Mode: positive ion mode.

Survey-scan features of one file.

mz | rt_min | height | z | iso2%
810.450 | 45.17 | 4.5e3 | - | -
235.182 | 45.20 | 1.8e4 | - | -
142.097 | 45.20 | 1.2e4 | - | -
377.034 | 45.20 | 4.2e3 | - | -
601.444 | 45.23 | 8.0e3 | - | -
784.576 | 45.23 | 4.9e3 | - | -
608.268 | 45.23 | 3.9e3 | - | -
617.401 | 45.23 | 2.6e3 | - | -
236.184 | 45.26 | 3.6e4 | - | -
718.538 | 45.26 | 3.6e4 | - | -
376.043 | 45.26 | 2.1e4 | - | -
810.433 | 45.26 | 9.0e3 | 2 | -
939.597 | 45.26 | 9.0e3 | - | -
727.362 | 45.26 | 6.6e3 | - | -
613.502 | 45.26 | 3.4e3 | - | -
551.424 | 45.32 | 1.9e4 | - | -
602.438 | 45.32 | 1.3e4 | - | -
618.424 | 45.32 | 7.6e3 | - | -
602.411 | 45.35 | 1.2e4 | - | -
810.903 | 45.35 | 1.2e4 | 1 | -
551.351 | 45.35 | 9.1e3 | - | -
188.019 | 45.35 | 8.4e3 | - | -
716.567 | 45.35 | 6.3e3 | - | -
610.211 | 45.35 | 4.4e3 | - | -
750.478 | 45.35 | 3.9e3 | - | -
469.353 | 45.38 | 2.7e4 | - | -
394.315 | 45.38 | 7.4e3 | - | -
811.381 | 45.41 | 5.6e3 | - | -
188.018 | 45.41 | 5.4e3 | - | -
224.186 | 45.41 | 3.5e3 | - | -
540.600 | 45.44 | 8.0e3 | - | -
660.422 | 45.46 | 9.9e3 | - | -
775.500 | 45.50 | 5.7e3 | - | -
541.281 | 45.53 | 2.1e4 | - | -
280.248 | 45.53 | 8.5e3 | - | -
1111.124 | 45.53 | 7.4e3 | - | -
378.041 | 45.56 | 1.6e4 | - | -
300.708 | 45.56 | 6.4e3 | - | -
714.443 | 45.56 | 4.7e3 | - | -
394.308 | 45.59 | 7.9e3 | - | -
